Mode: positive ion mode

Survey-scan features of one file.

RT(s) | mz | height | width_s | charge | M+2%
275 | 186.961 | 3.4e1 | 11 | - | -
275 | 570.315 | 1.0e1 | 3 | - | -
276 | 758.195 | 3.5e1 | 2 | - | -
276 | 577.152 | 2.5e1 | 10 | - | -
276 | 610.173 | 1.3e1 | 5 | - | -
277 | 462.265 | 1.3e1 | 2 | - | -
277 | 159.965 | 1.2e1 | 11 | - | -
278 | 110.018 | 1.6e1 | 7 | - | -
278 | 169.977 | 1.4e1 | 13 | - | -
278 | 115.964 | 1.3e1 | 7 | - | -
278 | 356.229 | 1.0e1 | 3 | - | -
278 | 186.956 | 3.4e1 | 16 | - | -
278 | 611.172 | 2.1e1 | 4 | - | -
278 | 156.967 | 1.2e1 | 4 | - | -
279 | 100.508 | 1.2e1 | 5 | - | -
280 | 141.959 | 3.6e1 | 10 | - | -
280 | 505.189 | 2.1e1 | 4 | - | -
280 | 566.251 | 1.4e1 | 3 | - | -
280 | 554.232 | 1.1e1 | 4 | - | -
280 | 137.059 | 2.8e1 | 4 | - | -
280 | 285.130 | 2.5e1 | 3 | - | -
280 | 193.085 | 2.2e1 | 2 | - | -
280 | 112.956 | 1.3e1 | 5 | - | -
281 | 594.142 | 2.3e1 | 3 | - | -
281 | 115.970 | 1.1e1 | 6 | - | -
282 | 613.335 | 1.6e1 | 3 | - | -
283 | 289.985 | 3.8e1 | 3 | - | -
283 | 545.196 | 3.1e1 | 4 | - | -
283 | 540.244 | 1.9e1 | 5 | - | -
283 | 351.985 | 1.3e1 | 2 | - | -
283 | 165.059 | 3.5e1 | 6 | - | -
283 | 156.968 | 1.0e1 | 5 | - | -
285 | 787.226 | 1.2e1 | 7 | - | -
285 | 186.959 | 3.7e1 | 6 | - | -
286 | 596.160 | 2.0e1 | 11 | - | -
286 | 156.965 | 1.0e1 | 7 | - | -
287 | 479.117 | 4.7e1 | 3 | - | -
287 | 112.958 | 1.1e1 | 6 | - | -
288 | 112.015 | 2.7e1 | 12 | - | -
288 | 110.017 | 1.7e1 | 6 | - | -
288 | 145.932 | 1.4e1 | 4 | - | -
289 | 111.982 | 2.0e1 | 10 | - | -
290 | 577.162 | 4.1e1 | 6 | - | -
290 | 595.158 | 4.1e1 | 3 | - | -
291 | 158.002 | 1.4e1 | 5 | - | -
291 | 428.066 | 3.1e1 | 3 | - | -
291 | 159.964 | 1.0e1 | 7 | - | -
291 | 154.996 | 1.0e1 | 6 | - | -
292 | 800.188 | 3.2e1 | 6 | - | -
292 | 815.196 | 2.6e1 | 4 | - | -
292 | 1571.420 | 2.0e1 | 3 | - | -
292 | 809.628 | 1.4e1 | 4 | - | -
293 | 1594.345 | 3.5e1 | 3 | - | -
293 | 1541.395 | 2.7e1 | 3 | - | -
293 | 1565.336 | 3.3e1 | 4 | - | -
293 | 827.123 | 2.9e1 | 5 | - | -
293 | 1563.391 | 2.4e1 | 3 | - | -
293 | 812.678 | 2.2e1 | 4 | - | -
293 | 914.115 | 1.6e1 | 3 | - | -
293 | 1104.174 | 1.4e1 | 3 | - | -
294 | 775.632 | 3.9e1 | 5 | - | -
294 | 826.136 | 3.7e1 | 3 | - | -
294 | 797.659 | 3.0e1 | 4 | 2 | -
294 | 413.065 | 2.7e1 | 3 | - | -
294 | 809.160 | 1.9e1 | 5 | - | -
294 | 479.112 | 1.6e1 | 4 | - | -
294 | 648.079 | 3.4e1 | 3 | - | -
294 | 405.075 | 1.4e1 | 3 | - | -
295 | 595.169 | 4.5e1 | 6 | - | -
296 | 677.164 | 5.4e1 | 3 | - | -
296 | 696.426 | 1.7e1 | 3 | - | -
296 | 156.965 | 1.0e1 | 4 | - | -
297 | 851.252 | 1.6e1 | 3 | - | -
297 | 578.156 | 1.4e1 | 9 | - | -
298 | 141.958 | 3.8e1 | 10 | - | -
298 | 595.159 | 3.8e1 | 7 | - | -
298 | 112.016 | 2.2e1 | 6 | - | -
299 | 581.151 | 1.1e1 | 5 | - | -
299 | 355.121 | 2.8e1 | 4 | - | -
300 | 672.176 | 3.0e1 | 4 | - | -
300 | 111.986 | 1.8e1 | 5 | - | -
301 | 186.958 | 3.8e1 | 13 | - | -
301 | 128.952 | 5.2e1 | 39 | - | -
301 | 595.165 | 4.0e1 | 9 | - | -
303 | 661.181 | 3.2e1 | 4 | - | -
303 | 569.306 | 3.0e1 | 6 | 2 | -
304 | 111.981 | 2.1e1 | 9 | - | -
304 | 182.978 | 1.2e1 | 4 | - | -
304 | 565.141 | 1.1e1 | 6 | - | -
304 | 655.191 | 4.2e1 | 4 | - | -
304 | 141.961 | 3.8e1 | 17 | - | -
304 | 610.173 | 2.1e1 | 4 | - | -
305 | 596.278 | 3.9e1 | 4 | - | -
305 | 597.292 | 1.4e1 | 3 | - | -
306 | 594.266 | 2.2e1 | 9 | - | -
306 | 115.964 | 1.5e1 | 9 | - | -
306 | 158.002 | 1.4e1 | 8 | - | -
307 | 186.956 | 2.5e1 | 3 | - | -
307 | 531.111 | 1.9e1 | 3 | - | -
308 | 177.053 | 1.4e1 | 3 | - | -
308 | 552.252 | 4.5e1 | 5 | - | -
309 | 393.203 | 3.1e1 | 4 | - | -
310 | 787.191 | 2.7e1 | 3 | - | -
310 | 110.017 | 1.6e1 | 28 | - | -
311 | 793.196 | 1.3e1 | 5 | - | -
312 | 169.978 | 1.4e1 | 8 | - | -
313 | 799.155 | 2.4e1 | 5 | - | -
313 | 145.932 | 1.5e1 | 5 | - | -
313 | 128.952 | 5.1e1 | 32 | - | -
313 | 186.955 | 3.0e1 | 4 | - | -
313 | 112.014 | 2.1e1 | 4 | - | -
314 | 111.983 | 2.0e1 | 6 | - | -
314 | 112.959 | 1.4e1 | 11 | - | -
315 | 186.960 | 4.1e1 | 7 | - | -
315 | 401.153 | 2.0e1 | 4 | - | -
315 | 209.155 | 1.6e1 | 4 | - | -
316 | 105.034 | 2.2e1 | 3 | - | -
316 | 263.976 | 2.5e1 | 3 | - | -
316 | 115.963 | 1.1e1 | 5 | - | -
316 | 139.992 | 1.0e1 | 4 | - | -
317 | 891.186 | 3.0e1 | 3 | - | -
317 | 858.166 | 1.9e1 | 3 | - | -
317 | 182.982 | 1.0e1 | 7 | - | -
317 | 787.227 | 9.7e0 | 7 | - | -
318 | 117.939 | 1.2e1 | 5 | - | -
318 | 114.969 | 1.2e1 | 15 | - | -
318 | 1007.240 | 5.3e1 | 3 | - | -
318 | 546.046 | 2.3e1 | 4 | - | -
318 | 158.007 | 2.0e1 | 4 | - | -
318 | 877.167 | 1.3e1 | 4 | - | -
318 | 143.960 | 1.2e1 | 6 | - | -
318 | 159.968 | 1.0e1 | 3 | - | -
319 | 1531.303 | 3.5e1 | 3 | - | -
319 | 757.194 | 2.6e1 | 3 | - | -
319 | 593.060 | 2.5e1 | 4 | - | -
319 | 525.121 | 3.7e1 | 5 | - | -
319 | 830.194 | 2.6e1 | 6 | - | -
319 | 590.071 | 2.5e1 | 4 | 1 | -
320 | 330.075 | 2.0e1 | 3 | - | -
320 | 1038.685 | 1.4e1 | 4 | - | -
321 | 845.207 | 4.6e1 | 2 | - | -
322 | 191.145 | 5.4e1 | 4 | - | -
322 | 137.098 | 1.7e1 | 3 | - | -
322 | 133.100 | 3.3e1 | 4 | - | -
323 | 799.169 | 1.2e1 | 2 | - | -
323 | 149.131 | 1.0e1 | 4 | - | -
324 | 186.958 | 3.5e1 | 7 | - | -
325 | 159.962 | 1.1e1 | 5 | - | -
326 | 114.970 | 1.4e1 | 5 | - | -
326 | 156.964 | 1.4e1 | 8 | - | -
326 | 159.965 | 1.0e1 | 4 | - | -
328 | 111.986 | 2.7e1 | 7 | - | -
330 | 110.017 | 2.0e1 | 6 | - | -
330 | 154.994 | 1.5e1 | 7 | - | -
330 | 182.979 | 1.1e1 | 4 | - | -
331 | 158.001 | 1.5e1 | 12 | - | -
332 | 111.985 | 2.3e1 | 3 | - | -
332 | 332.081 | 1.5e1 | 3 | - | -
332 | 714.203 | 1.2e1 | 3 | - | -
333 | 515.113 | 2.7e1 | 4 | - | -
333 | 516.133 | 1.3e1 | 4 | - | -
334 | 186.959 | 3.9e1 | 5 | - | -
334 | 117.934 | 1.0e1 | 7 | - | -
335 | 801.211 | 3.6e1 | 4 | - | -
335 | 100.511 | 1.2e1 | 4 | - | -
337 | 169.978 | 1.5e1 | 7 | - | -
337 | 159.966 | 1.4e1 | 3 | - | -
337 | 141.960 | 4.6e1 | 3 | - | -
338 | 171.989 | 1.2e1 | 3 | - | -
338 | 126.957 | 1.0e1 | 4 | - | -
339 | 491.111 | 1.1e1 | 4 | - | -
339 | 112.963 | 1.1e1 | 9 | - | -
340 | 158.001 | 1.5e1 | 6 | - | -
342 | 145.931 | 1.1e1 | 5 | - | -
343 | 112.954 | 1.2e1 | 6 | - | -
344 | 659.169 | 3.0e1 | 2 | - | -
344 | 114.968 | 1.6e1 | 9 | - | -
345 | 772.214 | 1.9e1 | 3 | - | -
346 | 229.146 | 1.1e1 | 4 | - | -
349 | 330.073 | 2.7e1 | 3 | - | -
349 | 141.960 | 3.6e1 | 13 | - | -
350 | 154.990 | 1.9e1 | 12 | - | -
351 | 111.984 | 2.1e1 | 5 | - | -
351 | 158.003 | 1.5e1 | 9 | - | -
351 | 112.960 | 1.1e1 | 3 | - | -
351 | 186.958 | 3.9e1 | 13 | - | -
352 | 169.979 | 1.4e1 | 7 | - | -
354 | 171.992 | 1.3e1 | 6 | - | -
355 | 775.203 | 1.7e1 | 4 | - | -
357 | 130.008 | 1.1e1 | 10 | - | -
357 | 159.967 | 1.6e1 | 9 | - | -
357 | 341.143 | 1.6e1 | 3 | - | -
357 | 139.987 | 1.3e1 | 10 | - | -
359 | 687.182 | 1.3e1 | 4 | - | -
359 | 689.210 | 1.5e1 | 2 | - | -
360 | 145.936 | 1.5e1 | 4 | - | -
360 | 158.000 | 1.2e1 | 7 | - | -
361 | 186.958 | 4.0e1 | 11 | - | -
363 | 145.932 | 1.8e1 | 2 | - | -
363 | 112.015 | 2.6e1 | 52 | - | -
